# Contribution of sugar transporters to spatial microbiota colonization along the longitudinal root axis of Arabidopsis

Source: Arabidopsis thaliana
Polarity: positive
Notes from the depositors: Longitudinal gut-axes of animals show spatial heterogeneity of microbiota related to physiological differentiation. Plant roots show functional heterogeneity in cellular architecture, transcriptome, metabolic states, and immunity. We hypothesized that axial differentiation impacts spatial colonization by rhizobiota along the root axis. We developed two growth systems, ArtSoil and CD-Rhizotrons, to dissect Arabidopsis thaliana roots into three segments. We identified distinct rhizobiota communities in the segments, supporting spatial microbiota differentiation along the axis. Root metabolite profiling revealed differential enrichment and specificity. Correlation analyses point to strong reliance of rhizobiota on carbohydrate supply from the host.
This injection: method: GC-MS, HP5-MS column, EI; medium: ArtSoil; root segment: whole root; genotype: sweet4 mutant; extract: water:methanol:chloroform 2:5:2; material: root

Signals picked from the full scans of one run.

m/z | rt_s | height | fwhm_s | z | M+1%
238.2 | 1206 | 1.3e3 | 2 | - | -
186.0 | 1206 | 1.3e3 | 2 | - | -
297.2 | 1206 | 2.1e3 | 2 | 1 | 29
123.0 | 1206 | 1.8e3 | 2 | - | -
296.1 | 1206 | 1.7e3 | 1 | - | -
386.2 | 1207 | 1.8e3 | 2 | - | -
367.3 | 1207 | 1.6e3 | 2 | 1 | 39
363.1 | 1208 | 1.9e3 | 3 | 1 | 39
197.0 | 1209 | 1.3e3 | 5 | - | -
295.1 | 1220 | 1.6e3 | 1 | 1 | 31
221.0 | 1220 | 2.5e3 | 2 | - | -
399.3 | 1227 | 2.6e3 | 2 | 1 | 41
203.0 | 1227 | 1.4e3 | 2 | - | -
361.2 | 1231 | 4.2e3 | 2 | 1 | 35
242.0 | 1231 | 3.3e3 | 2 | - | -
314.1 | 1231 | 2.1e3 | 2 | - | -
271.0 | 1231 | 1.3e3 | 2 | - | -
348.1 | 1232 | 3.4e3 | 2 | 1 | 33
355.1 | 1232 | 2.8e3 | 2 | - | -
259.1 | 1232 | 2.3e3 | 2 | 1 | 27
451.1 | 1232 | 1.5e3 | 2 | - | -
121.0 | 1234 | 1.5e3 | 2 | - | -
113.1 | 1234 | 6.3e3 | 2 | 1 | 11
98.1 | 1234 | 4.8e3 | 2 | - | -
97.0 | 1234 | 3.8e3 | 3 | - | -
297.2 | 1234 | 2.9e3 | 2 | 1 | 24
166.1 | 1234 | 2.4e3 | 2 | - | -
125.0 | 1234 | 2.3e3 | 2 | - | -
138.0 | 1234 | 1.3e3 | 2 | - | -
112.1 | 1234 | 1.1e4 | 1 | - | -
70.1 | 1234 | 1.1e4 | 2 | - | -
71.1 | 1234 | 1.0e4 | 2 | - | -
83.1 | 1234 | 6.0e3 | 2 | - | -
84.1 | 1234 | 4.4e3 | 2 | - | -
143.0 | 1234 | 3.9e3 | 2 | - | -
139.1 | 1234 | 3.3e3 | 2 | 1 | 14
243.1 | 1234 | 2.6e3 | 2 | - | -
111.1 | 1234 | 2.2e3 | 2 | - | -
158.1 | 1234 | 2.2e3 | 2 | - | -
82.0 | 1234 | 2.1e3 | 3 | - | -
315.1 | 1234 | 1.6e3 | 2 | 1 | 33
202.0 | 1234 | 1.5e3 | 4 | - | -
203.0 | 1235 | 2.7e3 | 2 | - | -
157.0 | 1235 | 1.9e3 | 5 | - | -
169.0 | 1235 | 2.5e3 | 2 | - | -
271.1 | 1235 | 2.4e3 | 2 | - | -
116.0 | 1235 | 2.3e3 | 2 | - | -
161.0 | 1235 | 1.8e3 | 2 | - | -
169.0 | 1240 | 3.9e3 | 2 | 1 | 20
219.1 | 1240 | 2.8e3 | 3 | - | -
271.1 | 1240 | 3.4e3 | 2 | 1 | 27
243.1 | 1240 | 3.2e3 | 2 | - | -
494.2 | 1240 | 2.2e3 | 2 | 1 | 39
160.0 | 1240 | 2.0e3 | 2 | - | -
451.2 | 1240 | 1.8e3 | 2 | 1 | 43
305.1 | 1240 | 1.7e3 | 2 | - | -
231.0 | 1240 | 1.6e3 | 2 | - | -
257.0 | 1240 | 1.3e3 | 3 | - | -
189.0 | 1240 | 2.6e3 | 3 | - | -
333.1 | 1240 | 2.2e3 | 2 | 1 | 33
245.1 | 1240 | 2.2e3 | 2 | - | -
319.1 | 1240 | 2.0e3 | 3 | - | -
220.0 | 1240 | 1.3e3 | 3 | - | -
160.0 | 1243 | 1.3e3 | 2 | - | -
117.0 | 1243 | 1.1e4 | 2 | 1 | 14
361.2 | 1243 | 7.2e3 | 2 | - | -
132.0 | 1243 | 6.5e3 | 2 | - | -
145.0 | 1243 | 4.8e3 | 2 | - | -
363.1 | 1243 | 1.5e3 | 2 | - | -
129.0 | 1243 | 6.5e3 | 2 | - | -
425.4 | 1243 | 5.6e3 | 1 | 1 | 30
440.4 | 1243 | 1.9e3 | 2 | 1 | 35
201.1 | 1243 | 1.8e3 | 2 | - | -
429.1 | 1244 | 1.1e4 | 2 | - | -
295.1 | 1244 | 5.7e3 | 2 | 1 | 33
430.1 | 1244 | 5.5e3 | 2 | - | -
341.0 | 1244 | 5.0e3 | 2 | 1 | 36
503.2 | 1244 | 4.3e3 | 2 | 1 | 53
431.1 | 1244 | 3.6e3 | 2 | 1 | 36
505.1 | 1244 | 1.8e3 | 2 | 1 | 34
324.9 | 1244 | 1.5e3 | 2 | 1 | 33
279.0 | 1244 | 1.2e3 | 2 | - | -
356.1 | 1244 | 6.3e3 | 2 | - | -
357.0 | 1244 | 3.8e3 | 2 | 1 | 28
369.1 | 1244 | 2.6e3 | 2 | 1 | 34
400.9 | 1244 | 1.9e3 | 2 | 1 | 40
415.0 | 1244 | 1.9e3 | 2 | - | -
258.1 | 1244 | 1.3e3 | 2 | - | -
329.0 | 1245 | 1.5e3 | 19 | - | -
206.1 | 1251 | 1.5e3 | 3 | - | -
204.1 | 1251 | 8.7e3 | 2 | - | -
361.2 | 1251 | 5.2e3 | 2 | 1 | 35
318.1 | 1251 | 1.5e3 | 20 | - | -
169.0 | 1255 | 5.1e3 | 2 | - | -
315.1 | 1256 | 2.7e3 | 2 | 1 | 27
196.0 | 1256 | 3.2e3 | 2 | - | -
243.0 | 1256 | 2.8e3 | 2 | - | -
271.1 | 1256 | 2.8e3 | 2 | 1 | 23
319.1 | 1256 | 2.0e3 | 2 | - | -
231.0 | 1256 | 1.5e3 | 2 | - | -
268.0 | 1256 | 1.5e3 | 2 | - | -
451.0 | 1259 | 1.4e3 | 2 | 1 | 42
312.1 | 1260 | 2.3e3 | 2 | 1 | 34
361.1 | 1260 | 5.3e3 | 2 | 1 | 32
271.0 | 1260 | 1.5e3 | 2 | - | -
169.1 | 1263 | 4.4e3 | 2 | - | -
352.1 | 1263 | 1.9e3 | 2 | 1 | 28
299.0 | 1263 | 5.0e3 | 2 | 1 | 22
315.0 | 1263 | 3.3e3 | 2 | 1 | 32
243.0 | 1263 | 2.0e3 | 2 | - | -
257.0 | 1263 | 1.5e3 | 2 | - | -
256.0 | 1263 | 1.5e3 | 1 | - | -
221.1 | 1266 | 3.1e3 | 3 | - | -
295.1 | 1266 | 1.4e3 | 2 | 1 | 33
82.0 | 1267 | 2.9e3 | 2 | - | -
172.0 | 1267 | 2.3e3 | 2 | - | -
201.1 | 1267 | 1.1e4 | 2 | 1 | 22
97.1 | 1267 | 8.0e3 | 2 | - | -
111.1 | 1267 | 6.8e3 | 2 | - | -
71.1 | 1267 | 6.5e3 | 2 | - | -
357.3 | 1267 | 5.8e3 | 1 | 1 | 34
213.1 | 1267 | 5.6e3 | 2 | 1 | 20
145.0 | 1267 | 5.3e3 | 2 | - | -
247.2 | 1267 | 5.1e3 | 2 | 1 | 24
85.1 | 1267 | 4.9e3 | 2 | - | -
98.1 | 1267 | 4.8e3 | 2 | - | -
70.0 | 1267 | 4.7e3 | 2 | - | -
95.0 | 1267 | 4.7e3 | 2 | - | -
143.0 | 1267 | 3.8e3 | 2 | - | -
112.1 | 1267 | 3.8e3 | 2 | - | -
159.0 | 1267 | 3.7e3 | 2 | 1 | 20
139.1 | 1267 | 3.3e3 | 2 | - | -
84.1 | 1267 | 3.0e3 | 2 | - | -
113.1 | 1267 | 2.9e3 | 2 | - | -
157.0 | 1267 | 2.9e3 | 2 | - | -
229.1 | 1267 | 2.7e3 | 2 | - | -
99.1 | 1267 | 2.4e3 | 2 | - | -
171.1 | 1267 | 2.1e3 | 1 | - | -
497.4 | 1267 | 2.0e3 | 1 | 1 | 31
170.1 | 1267 | 2.0e3 | 2 | - | -
173.0 | 1267 | 2.0e3 | 2 | - | -
185.1 | 1267 | 1.9e3 | 2 | - | -
228.1 | 1267 | 1.8e3 | 1 | - | -
395.3 | 1267 | 1.5e3 | 2 | - | -
288.1 | 1267 | 1.4e3 | 2 | - | -
341.2 | 1267 | 7.5e3 | 2 | 1 | 32
83.1 | 1267 | 6.2e3 | 2 | - | -
109.1 | 1267 | 3.2e3 | 2 | - | -
156.0 | 1267 | 2.8e3 | 2 | - | -
123.0 | 1267 | 2.7e3 | 2 | - | -
246.1 | 1267 | 2.6e3 | 1 | - | -
215.1 | 1267 | 2.3e3 | 2 | - | -
154.1 | 1267 | 2.0e3 | 2 | - | -
325.2 | 1267 | 1.9e3 | 2 | - | -
266.1 | 1267 | 1.9e3 | 2 | - | -
231.0 | 1267 | 1.7e3 | 2 | - | -
230.0 | 1267 | 1.5e3 | 2 | - | -
138.1 | 1267 | 1.3e3 | 2 | - | -
128.0 | 1271 | 1.6e3 | 4 | - | -
145.1 | 1271 | 6.0e3 | 2 | - | -
231.1 | 1271 | 4.5e3 | 2 | - | -
129.0 | 1271 | 9.4e3 | 3 | - | -
71.1 | 1271 | 8.2e3 | 3 | - | -
357.3 | 1271 | 7.8e3 | 3 | 1 | 29
213.1 | 1271 | 6.6e3 | 2 | 1 | 21
159.0 | 1271 | 6.1e3 | 2 | 1 | 18
85.1 | 1271 | 6.1e3 | 3 | - | -
98.1 | 1271 | 5.8e3 | 3 | - | -
95.1 | 1271 | 5.6e3 | 3 | - | -
70.0 | 1271 | 5.5e3 | 3 | - | -
143.0 | 1271 | 5.1e3 | 3 | 1 | 16
113.1 | 1271 | 4.7e3 | 3 | - | -
112.1 | 1271 | 4.6e3 | 3 | - | -
139.1 | 1271 | 4.5e3 | 2 | - | -
246.1 | 1271 | 4.3e3 | 2 | - | -
81.0 | 1271 | 4.3e3 | 3 | - | -
109.1 | 1271 | 3.9e3 | 3 | - | -
84.1 | 1271 | 3.9e3 | 3 | - | -
229.1 | 1271 | 3.7e3 | 3 | - | -
172.0 | 1271 | 3.2e3 | 2 | - | -
228.1 | 1271 | 3.1e3 | 2 | - | -
173.0 | 1271 | 3.1e3 | 3 | - | -
123.0 | 1271 | 2.9e3 | 3 | - | -
170.1 | 1271 | 2.9e3 | 2 | - | -
171.0 | 1271 | 2.6e3 | 3 | - | -
154.1 | 1271 | 2.6e3 | 3 | - | -
110.0 | 1271 | 2.4e3 | 4 | - | -
199.1 | 1271 | 1.4e3 | 3 | - | -
341.2 | 1272 | 1.1e4 | 3 | 1 | 25
117.0 | 1272 | 9.5e3 | 3 | - | -
83.1 | 1272 | 8.2e3 | 3 | - | -
97.1 | 1272 | 8.1e3 | 3 | - | -
247.1 | 1272 | 6.2e3 | 2 | 1 | 29
157.0 | 1272 | 4.1e3 | 3 | - | -
169.1 | 1272 | 4.1e3 | 3 | - | -
82.0 | 1272 | 3.5e3 | 4 | - | -
215.1 | 1272 | 3.3e3 | 3 | - | -
72.0 | 1272 | 2.8e3 | 7 | - | -
497.4 | 1272 | 2.4e3 | 2 | 1 | 46
138.1 | 1272 | 1.8e3 | 3 | - | -
